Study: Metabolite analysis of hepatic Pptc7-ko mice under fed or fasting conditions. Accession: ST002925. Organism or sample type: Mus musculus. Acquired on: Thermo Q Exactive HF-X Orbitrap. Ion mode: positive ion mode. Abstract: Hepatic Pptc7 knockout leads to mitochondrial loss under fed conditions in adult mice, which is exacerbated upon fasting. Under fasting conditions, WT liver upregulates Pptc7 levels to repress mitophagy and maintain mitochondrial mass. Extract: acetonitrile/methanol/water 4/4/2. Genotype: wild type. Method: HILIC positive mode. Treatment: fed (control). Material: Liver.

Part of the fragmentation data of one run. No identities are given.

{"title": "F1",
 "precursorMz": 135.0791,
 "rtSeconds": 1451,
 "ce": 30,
 "peakList": [[93.0454, 1000], [94.0532, 714], [135.0793, 348], [84.0325, 108], [108.0434, 69]]}

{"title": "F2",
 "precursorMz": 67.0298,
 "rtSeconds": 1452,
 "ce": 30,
 "peakList": [[67.0299, 1000], [65.0394, 5]]}

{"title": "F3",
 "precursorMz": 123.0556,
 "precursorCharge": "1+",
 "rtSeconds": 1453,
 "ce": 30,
 "peakList": [[82.0532, 1000]]}

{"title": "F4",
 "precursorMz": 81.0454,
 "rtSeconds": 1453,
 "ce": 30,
 "peakList": [[54.0347, 1000], [81.0454, 303]]}

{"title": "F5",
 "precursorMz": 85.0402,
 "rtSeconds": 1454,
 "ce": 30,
 "peakList": [[85.0403, 1000], [57.0343, 23], [57.0536, 19], [67.0550, 19], [68.0251, 8], [57.0455, 7], [56.0502, 7], [57.0707, 6]]}

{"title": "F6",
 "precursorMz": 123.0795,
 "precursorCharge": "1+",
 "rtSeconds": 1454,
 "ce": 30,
 "peakList": [[82.0532, 1000]]}

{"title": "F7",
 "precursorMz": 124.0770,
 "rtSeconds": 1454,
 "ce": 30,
 "peakList": [[83.0566, 1000], [83.0611, 991], [82.0532, 515]]}

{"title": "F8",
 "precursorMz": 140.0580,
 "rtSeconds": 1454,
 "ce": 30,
 "peakList": [[58.0295, 1000], [140.0581, 555], [81.0216, 337], [99.0558, 188], [69.9930, 92], [99.0320, 56]]}

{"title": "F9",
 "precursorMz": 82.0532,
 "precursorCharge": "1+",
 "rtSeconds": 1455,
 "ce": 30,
 "peakList": [[82.0532, 1000], [55.0379, 778], [54.0346, 413], [75.9225, 177], [68.9615, 174]]}

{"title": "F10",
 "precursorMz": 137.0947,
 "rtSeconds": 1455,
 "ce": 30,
 "peakList": [[55.0424, 1000], [137.0951, 293], [54.0346, 267], [95.0609, 111]]}

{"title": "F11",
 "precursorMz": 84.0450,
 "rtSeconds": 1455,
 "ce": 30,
 "peakList": [[84.0451, 1000], [56.0503, 354]]}

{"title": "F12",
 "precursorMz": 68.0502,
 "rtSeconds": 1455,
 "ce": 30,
 "peakList": [[68.0502, 1000], [68.0332, 411], [68.0268, 90], [67.0298, 8]]}
